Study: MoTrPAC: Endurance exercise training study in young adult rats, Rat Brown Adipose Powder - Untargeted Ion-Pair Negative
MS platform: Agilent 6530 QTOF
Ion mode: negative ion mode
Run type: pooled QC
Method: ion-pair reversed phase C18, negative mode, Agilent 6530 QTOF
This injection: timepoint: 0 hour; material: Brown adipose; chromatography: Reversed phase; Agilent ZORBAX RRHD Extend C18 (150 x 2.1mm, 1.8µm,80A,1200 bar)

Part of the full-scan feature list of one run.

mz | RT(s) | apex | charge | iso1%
612.905 | 9 | 2.1e3 | - | -
492.951 | 11 | 3.3e3 | - | -
362.292 | 13 | 2.3e3 | - | -
478.974 | 14 | 2.2e3 | - | -
119.036 | 19 | 3.5e3 | - | -
632.893 | 21 | 2.0e3 | - | -
680.964 | 22 | 2.1e3 | - | -
545.010 | 23 | 2.3e3 | - | -
636.887 | 23 | 2.0e3 | - | -
656.950 | 24 | 2.2e3 | - | -
464.982 | 27 | 2.0e3 | - | -
618.920 | 28 | 2.5e3 | - | -
692.917 | 28 | 2.3e3 | - | -
492.945 | 29 | 3.0e3 | - | -
540.927 | 29 | 2.0e3 | - | -
358.961 | 30 | 2.2e3 | - | -
528.902 | 30 | 2.2e3 | - | -
638.961 | 32 | 2.3e3 | - | -
374.928 | 33 | 2.9e3 | - | -
612.904 | 33 | 2.6e3 | - | -
438.965 | 34 | 2.6e3 | - | -
458.964 | 34 | 2.1e3 | - | -
210.925 | 35 | 2.0e3 | - | -
545.013 | 38 | 2.2e3 | - | -
492.948 | 39 | 3.5e3 | - | -
640.955 | 39 | 2.4e3 | - | -
616.929 | 43 | 3.2e3 | - | -
552.888 | 43 | 3.0e3 | - | -
600.953 | 43 | 2.6e3 | - | -
680.959 | 44 | 2.4e3 | - | -
370.919 | 45 | 2.4e3 | - | -
604.973 | 46 | 2.0e3 | - | -
210.922 | 47 | 2.8e3 | - | -
452.916 | 49 | 3.1e3 | - | -
536.916 | 50 | 2.4e3 | - | -
458.966 | 53 | 2.3e3 | - | -
578.925 | 53 | 2.0e3 | - | -
492.952 | 54 | 2.8e3 | - | -
464.986 | 54 | 2.8e3 | - | -
634.929 | 54 | 2.1e3 | - | -
442.970 | 55 | 2.3e3 | - | -
554.885 | 55 | 2.2e3 | - | -
99.926 | 55 | 2.1e3 | - | -
638.972 | 56 | 2.7e3 | - | -
452.913 | 56 | 2.6e3 | - | -
216.853 | 57 | 3.1e3 | - | -
130.944 | 57 | 2.5e3 | - | -
552.891 | 57 | 2.4e3 | - | -
520.972 | 60 | 5.5e3 | - | -
1048.959 | 61 | 5.5e3 | - | -
1130.953 | 61 | 4.3e3 | - | -
602.984 | 62 | 6.2e3 | - | -
651.040 | 63 | 6.0e3 | - | -
870.932 | 64 | 5.1e3 | - | -
143.027 | 64 | 4.4e3 | - | -
1038.953 | 64 | 3.0e3 | - | -
1000.970 | 65 | 4.3e3 | - | -
1089.957 | 66 | 5.7e3 | - | -
1147.950 | 66 | 5.2e3 | - | -
1016.937 | 66 | 4.6e3 | - | -
1195.936 | 66 | 4.0e3 | - | -
1050.938 | 66 | 3.9e3 | - | -
827.009 | 66 | 3.1e3 | - | -
1171.940 | 67 | 6.2e3 | - | -
158.996 | 67 | 6.0e3 | - | -
787.049 | 67 | 5.2e3 | - | -
1097.952 | 67 | 4.3e3 | - | -
1032.901 | 67 | 3.7e3 | - | -
799.017 | 67 | 3.0e3 | - | -
1178.965 | 67 | 2.8e3 | - | -
116.929 | 72 | 5.1e3 | - | -
239.077 | 73 | 9.8e3 | - | -
325.125 | 74 | 8.9e3 | - | -
361.138 | 74 | 7.8e3 | - | -
127.051 | 74 | 3.9e3 | - | -
345.142 | 74 | 3.5e3 | - | -
268.104 | 74 | 2.9e3 | - | -
918.262 | 75 | 8.1e3 | - | -
271.004 | 75 | 6.2e3 | - | -
419.182 | 75 | 2.8e3 | - | -
714.108 | 76 | 9.2e3 | - | -
753.076 | 76 | 6.6e3 | - | -
875.214 | 76 | 5.2e3 | - | -
1000.230 | 76 | 5.0e3 | - | -
1125.629 | 76 | 4.3e3 | - | -
521.034 | 76 | 2.5e3 | - | -
741.145 | 77 | 9.5e3 | 1 | 20
616.130 | 77 | 8.7e3 | - | -
1009.177 | 77 | 4.7e3 | - | -
998.241 | 77 | 3.7e3 | - | -
503.045 | 77 | 3.5e3 | - | -
111.947 | 77 | 3.3e3 | - | -
491.117 | 77 | 2.8e3 | - | -
81.955 | 77 | 2.1e3 | - | -
432.130 | 77 | 2.1e3 | - | -
339.064 | 78 | 4.5e3 | - | -
299.104 | 78 | 4.2e3 | - | -
394.104 | 78 | 2.8e3 | - | -
666.212 | 78 | 2.6e3 | - | -
643.248 | 79 | 9.6e3 | - | -
